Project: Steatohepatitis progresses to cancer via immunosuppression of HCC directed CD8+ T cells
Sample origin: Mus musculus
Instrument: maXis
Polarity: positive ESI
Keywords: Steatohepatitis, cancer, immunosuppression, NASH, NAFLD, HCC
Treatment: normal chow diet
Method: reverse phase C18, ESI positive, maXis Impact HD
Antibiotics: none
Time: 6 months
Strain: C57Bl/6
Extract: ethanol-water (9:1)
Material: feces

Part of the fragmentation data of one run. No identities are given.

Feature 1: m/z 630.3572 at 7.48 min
98.9880	20
183.0020	18
207.0072	37
225.0114	32
317.0562	100
318.0742	24
466.7329	19
473.2058	21
494.7797	22
499.2355	22
537.2783	25
627.3729	36
628.3446	33
630.3568	97

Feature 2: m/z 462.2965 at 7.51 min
110.0726	19
121.0649	24
149.0983	23
191.0449	19
229.0527	28
290.2785	66
325.2711	100
340.1125	26
411.3360	20
423.3360	28
425.2935	32
459.3124	48
459.3787	20
460.3119	42

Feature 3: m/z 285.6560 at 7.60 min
99.9877	18
104.1020	43
124.9984	46
130.9856	20
136.9264	33
154.9432	29
162.9451	26
184.0714	51
228.9744	23
246.9846	42
263.2317	19
265.1332	43
268.1443	24
277.1545	100

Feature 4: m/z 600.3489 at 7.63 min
155.0098	11
243.0282	16
266.2815	23
267.2821	11
284.2954	18
286.0656	74
287.0737	12
339.2895	91
340.2848	18
364.2565	9
508.3007	19
581.3064	17
582.3257	14
600.3525	100

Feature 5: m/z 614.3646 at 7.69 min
76.0762	7
140.0637	2
173.1288	2
204.0899	2
280.2990	3
298.3176	2
300.0811	41
301.0889	7
313.2715	2
339.2862	2
375.3344	2
437.3652	2
466.3478	2
614.3655	100

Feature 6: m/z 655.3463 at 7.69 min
98.9841	6
109.0281	12
127.0391	6
155.0080	9
162.0741	6
173.0208	9
207.0026	21
225.0134	7
243.0241	15
281.0398	11
299.0472	3
317.0615	100
318.0659	6
563.3000	8

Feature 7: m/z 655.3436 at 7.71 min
109.0300	5
155.0056	6
162.0715	7
171.0028	5
173.0193	9
207.0030	29
225.0130	7
243.0247	10
247.2406	6
281.0391	25
317.0603	100
318.0645	7
563.3022	9
652.3803	5

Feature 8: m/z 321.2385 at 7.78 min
165.1241	8
173.1329	8
185.1264	7
205.1228	7
213.1126	7
214.0355	8
265.1799	9
278.8812	7
299.1138	9
318.2911	6
319.2253	10
319.2617	7
319.3080	6
321.2354	100

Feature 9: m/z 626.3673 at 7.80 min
225.0123	7
243.0221	18
268.0602	10
286.0068	6
286.0656	99
287.0705	10
292.2943	34
293.2991	9
310.3110	6
390.2713	8
534.3119	31
535.2667	7
535.3217	15
626.3660	100

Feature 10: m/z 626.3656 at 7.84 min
98.9861	4
225.0110	4
243.0272	8
268.0557	4
286.0676	52
288.0727	4
292.2981	35
310.3084	3
390.2709	8
479.7906	3
534.3188	12
535.3235	4
608.3567	4
626.3671	100

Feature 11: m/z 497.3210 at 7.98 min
104.1031	4
183.1151	4
184.0715	10
223.0712	4
325.2651	5
338.1817	4
353.2973	5
455.3511	12
456.3624	5
494.3220	7
494.8251	4
495.3178	8
495.8069	9
497.3228	100

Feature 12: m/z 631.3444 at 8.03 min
98.9837	8
109.0281	8
127.0394	6
155.0091	10
171.0055	6
173.0192	10
183.0014	4
207.0045	25
243.0224	12
281.0402	21
317.0611	100
318.0637	8
539.2937	11
540.3005	6

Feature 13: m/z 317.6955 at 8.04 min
97.1032	15
117.0714	16
147.1185	14
229.1319	14
238.1479	20
256.1569	20
304.1938	18
305.6770	14
306.1150	20
306.1892	100
306.6876	41
308.1825	16
315.1917	40
315.6943	29

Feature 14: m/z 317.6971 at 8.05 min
109.1001	26
177.1649	23
238.1483	25
247.1516	38
256.1607	50
263.0715	22
265.1691	32
299.2000	23
303.6893	37
304.6883	45
306.1906	81
306.6938	100
315.1932	76
315.7042	25

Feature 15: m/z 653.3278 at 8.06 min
149.1298	6
164.1610	4
176.9897	9
189.0009	4
235.9838	4
246.9972	6
315.2929	6
339.0436	15
447.1370	4
499.3286	12
500.3253	7
520.7781	4
651.4828	5
653.3290	100

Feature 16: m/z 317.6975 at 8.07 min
75.0457	31
98.9828	21
123.1135	39
155.0647	19
243.0253	23
256.1544	23
259.0976	20
286.1908	20
295.2071	23
304.1839	35
306.1934	100
306.6946	43
315.1908	66
315.7054	43

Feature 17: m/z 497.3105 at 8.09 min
137.1325	6
147.1164	10
149.1290	6
184.0739	14
187.1381	6
219.1712	8
223.0663	7
261.1894	6
339.2324	6
354.3055	6
455.3499	50
456.3531	28
495.3462	15
497.3105	100

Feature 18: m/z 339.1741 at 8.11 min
189.1486	22
200.0426	23
225.8031	24
286.1934	24
295.1834	31
303.6777	35
304.1977	24
306.1872	100
306.3393	26
306.6890	34
318.7106	28
319.3136	73
337.1075	25
337.3185	73

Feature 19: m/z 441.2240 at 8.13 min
95.0857	6
109.0985	5
121.1040	5
124.9990	5
175.1465	6
199.1469	6
205.1561	7
283.7052	5
299.2597	5
396.3439	5
397.3235	5
423.3658	5
439.3526	15
441.2229	100

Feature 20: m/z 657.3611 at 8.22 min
98.9857	4
109.0284	10
127.0383	5
155.0094	7
171.0021	5
173.0186	17
207.0029	21
225.0148	5
243.0254	11
281.0413	17
317.0619	100
318.0630	10
565.3111	19
657.3588	3

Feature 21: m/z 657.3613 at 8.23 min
98.9836	6
109.0287	4
127.0386	8
155.0101	7
173.0186	11
207.0038	22
225.0116	4
243.0241	11
281.0407	20
317.0620	100
318.0661	9
565.3141	18
566.3185	6
657.3596	4

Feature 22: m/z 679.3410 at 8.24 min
163.0594	4
176.9962	3
207.0061	3
246.9952	5
265.0071	6
318.0659	3
336.0327	3
339.0444	11
340.0466	3
525.3411	9
527.3577	3
587.2999	10
605.3017	3
679.3415	100

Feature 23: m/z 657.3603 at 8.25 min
98.9844	4
109.0279	4
127.0376	4
155.0102	6
173.0195	10
183.0027	3
207.0029	15
243.0242	8
281.0398	14
317.0614	100
318.0654	10
565.3128	17
566.3127	4
657.3643	2

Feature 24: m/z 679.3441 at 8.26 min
163.0582	3
176.9919	4
246.9897	3
265.0064	5
336.0352	3
339.0402	12
375.1100	3
510.7007	3
525.3395	21
526.3470	4
587.2938	6
661.3239	3
676.3937	4
679.3402	100

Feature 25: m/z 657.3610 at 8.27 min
98.9843	5
109.0289	5
127.0381	4
155.0101	4
171.0039	3
173.0208	8
207.0037	14
243.0240	7
281.0403	15
317.0609	100
318.0640	10
565.3102	19
566.3160	4
657.3629	3

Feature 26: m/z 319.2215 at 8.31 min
101.0231	13
135.1204	14
137.0589	17
139.0028	16
189.1679	14
190.2056	17
194.1261	15
232.0003	15
235.1664	15
247.7632	16
265.1472	23
294.7499	14
306.6837	14
319.2198	100

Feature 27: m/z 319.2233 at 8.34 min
113.9607	10
131.0845	10
154.0813	9
154.9443	9
172.9509	9
224.1213	11
256.1551	13
271.1493	12
286.6835	14
306.1829	20
306.6913	18
317.2154	9
317.6877	13
319.2204	100

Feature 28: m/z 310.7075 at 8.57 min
97.9905	15
149.1342	11
159.1192	16
231.1555	28
233.1508	12
240.1620	63
249.1656	45
266.1515	15
287.6899	27
292.2635	89
299.1996	100
299.6987	81
308.2000	33
308.7091	28

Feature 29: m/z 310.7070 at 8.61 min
97.9911	13
159.1165	10
227.0939	10
231.1589	47
240.1622	45
249.1672	15
264.2608	10
278.1641	9
291.1573	9
292.2624	47
293.2652	11
299.2006	100
299.7021	44
308.2043	36

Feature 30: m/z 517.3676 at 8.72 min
80.9795	2
184.0722	7
251.0317	3
258.0393	2
335.1853	3
355.1949	2
475.2813	2
479.3108	3
496.3750	2
498.8521	4
500.3802	2
515.3055	3
515.3828	2
517.3695	100

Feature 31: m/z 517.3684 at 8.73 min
109.1047	4
139.1119	3
147.1118	2
176.9897	2
194.9978	2
251.0205	4
401.2734	3
475.3053	2
479.3109	3
487.8634	2
488.3396	2
496.8758	5
514.3006	2
517.3691	100

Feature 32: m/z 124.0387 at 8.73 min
102.9698	7
124.0382	100

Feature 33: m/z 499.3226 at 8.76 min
109.1035	2
155.0074	6
157.0105	3
216.1305	2
218.1456	3
229.0470	3
315.2221	2
327.2907	5
355.3197	4
496.3132	12
496.3651	3
496.8224	5
497.3285	6
499.3248	100

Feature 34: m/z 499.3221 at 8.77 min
98.9862	3
155.0093	4
173.0199	2
229.0627	3
371.2447	4
465.8185	2
492.2446	2
496.3133	10
496.4174	3
496.4871	2
496.8173	4
497.3210	10
497.3568	6
499.3226	100

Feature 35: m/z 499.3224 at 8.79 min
151.1136	3
155.0097	4
156.0159	3
184.0700	3
271.0987	3
327.2806	3
355.3162	7
422.3854	3
496.3165	4
496.3606	7
496.4857	4
497.2641	3
497.3593	8
499.3227	100

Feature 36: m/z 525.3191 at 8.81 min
86.0985	5
98.9861	11
135.1173	10
155.0079	6
184.0715	40
185.0761	6
247.0531	10
341.3026	7
353.3029	100
354.3083	35
481.3586	7
507.3055	8
509.4123	6
522.3652	8

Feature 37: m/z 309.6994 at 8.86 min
123.1195	12
147.1152	11
161.1335	13
230.1500	31
239.1535	60
248.1612	14
257.1659	24
287.1849	13
295.6919	11
298.1913	100
298.6930	31
299.2001	11
307.1966	23
307.7036	12

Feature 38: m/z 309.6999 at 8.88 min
149.1274	8
230.1492	16
239.1511	19
240.1541	8
248.1611	29
257.1628	8
295.6862	10
296.1914	11
298.1910	100
298.6909	34
299.1914	14
301.7765	9
307.1973	43
307.6980	16

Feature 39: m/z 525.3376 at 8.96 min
128.0854	3
159.0988	4
173.0199	3
184.0717	12
247.0513	3
341.3073	3
353.3034	20
354.2903	4
507.3093	3
522.3443	4
522.3859	3
522.8401	7
523.4411	3
525.3389	100

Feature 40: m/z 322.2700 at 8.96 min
85.0305	70
116.9669	55
132.0284	100
146.0866	55
160.0318	49
160.9864	53
164.1575	81
166.9790	64
189.0398	64
245.0475	55
246.1199	55
271.1625	51
272.1560	64
280.1494	51

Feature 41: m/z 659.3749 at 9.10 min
98.9851	11
109.0300	6
127.0380	6
155.0088	11
173.0214	7
207.0045	23
208.0086	6
243.0232	9
281.0392	23
317.0614	100
318.0632	10
319.0581	4
567.3229	13
568.3312	6

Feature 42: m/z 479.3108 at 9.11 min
177.1591	4
225.9791	3
299.2451	4
308.3325	4
327.1936	3
331.2822	3
338.2212	4
395.2556	4
421.3414	8
439.3534	19
440.3587	7
477.2745	4
477.3273	4
479.3109	100

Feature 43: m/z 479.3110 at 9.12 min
89.0579	3
95.0876	3
139.1098	3
165.0889	4
186.1368	3
308.3273	6
326.3367	3
341.3160	3
392.2937	3
439.3547	9
464.3509	4
477.2849	3
477.3179	3
479.3097	100

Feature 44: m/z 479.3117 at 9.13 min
167.0932	3
173.1312	7
283.1747	4
308.3293	4
326.3414	6
327.1913	3
363.2817	4
395.2645	3
396.3018	5
406.3354	4
433.3246	3
439.3716	6
477.3347	6
479.3116	100

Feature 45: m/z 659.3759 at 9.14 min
155.0085	12
171.0069	15
207.0025	22
208.0034	9
225.0151	13
243.0234	12
281.0408	25
317.0612	100
318.0617	9
319.0712	7
337.2057	6
549.3172	6
567.3263	24
568.3329	6

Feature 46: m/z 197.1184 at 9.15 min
79.0570	12
81.0719	18
83.0851	9
93.0742	10
112.9917	13
123.1153	20
131.0005	65
137.1305	9
149.0106	100
161.1331	17
167.0233	44
168.0225	10
172.0378	8
197.1199	58

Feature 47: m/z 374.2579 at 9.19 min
119.0844	3
131.0015	7
149.0114	8
167.0202	5
197.1181	7
206.1234	5
263.2358	6
264.2360	3
319.1929	9
337.2049	31
337.2735	3
338.2111	6
355.2128	3
374.2566	100

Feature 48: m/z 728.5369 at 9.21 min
131.0006	2
197.1204	2
319.1935	3
337.2034	12
355.2133	2
374.2567	52
374.7580	30
375.2597	5
377.2651	100
378.2685	20
551.3973	30
551.8968	21
552.3981	8

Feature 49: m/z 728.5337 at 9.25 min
319.1897	2
337.2008	3
374.2570	14
374.7586	9
375.2621	3
377.2643	100
378.2681	15
551.4003	7
551.8982	8

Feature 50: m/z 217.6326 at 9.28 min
81.0717	11
86.9770	10
95.0884	9
105.0700	10
109.1022	23
130.9992	33
149.0098	48
167.0235	38
169.1035	7
193.1568	9
197.1174	100
199.1224	15
206.1257	69
209.0887	7

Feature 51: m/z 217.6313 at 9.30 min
81.0709	27
107.0953	12
112.9904	16
121.0996	14
123.1151	18
131.0013	99
149.0105	100
164.1417	10
167.0200	28
171.0132	11
197.1185	96
198.1286	15
206.1245	69
208.1212	11

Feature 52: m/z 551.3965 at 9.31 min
104.1070	4
149.0113	6
184.0721	19
197.1211	17
206.1207	3
263.2346	6
319.1933	11
337.2057	27
355.2164	3
374.2581	100
374.7592	53
375.2605	10
415.9805	4
548.3242	4

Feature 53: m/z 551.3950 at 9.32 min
95.0876	5
135.1165	5
184.0704	9
197.1185	9
319.1954	12
337.2026	13
337.2781	5
355.2100	6
374.2560	100
374.7581	30
375.2586	7
530.4444	6
549.4033	6
551.3924	26

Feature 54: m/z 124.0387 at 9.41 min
123.0986	14
124.0395	100
124.0872	53

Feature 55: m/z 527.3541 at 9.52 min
131.0690	2
142.0185	4
216.1410	2
242.0434	2
272.1609	3
305.1876	4
341.2939	2
342.3004	2
357.3201	2
507.3677	2
524.3916	4
524.8533	4
525.3661	4
527.3543	100

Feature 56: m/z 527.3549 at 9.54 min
93.0680	2
142.0269	5
169.0023	2
184.0694	2
221.0157	2
272.1728	5
290.1775	2
341.2979	2
347.1923	2
375.7473	2
395.6673	2
518.6661	2
524.3722	4
527.3527	100

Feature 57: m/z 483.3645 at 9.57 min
111.0840	2
115.0364	6
162.0183	2
181.0822	2
186.1256	2
199.0972	2
214.1260	2
230.1363	2
390.1318	2
465.3402	2
480.3546	6
480.5414	1
481.3702	23
483.3656	100

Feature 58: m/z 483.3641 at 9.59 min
115.0358	8
130.0633	2
184.1344	2
204.1086	2
209.1150	2
272.1509	2
338.1892	2
392.3339	3
467.3484	2
468.3458	2
478.8420	2
480.3378	4
481.3643	21
483.3640	100

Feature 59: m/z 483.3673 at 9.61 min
115.0360	14
137.1350	2
155.0186	2
188.0613	2
197.0876	3
233.0962	2
298.0865	3
313.3524	3
391.3332	2
480.3028	2
480.3564	3
481.2857	4
481.3637	25
483.3640	100

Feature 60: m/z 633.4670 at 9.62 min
132.0787	3
139.0812	3
193.0964	3
295.1731	3
335.2201	6
337.2340	12
401.2789	3
468.7956	4
529.2864	3
554.9283	3
630.4303	4
631.3801	3
631.4517	6
633.4631	100
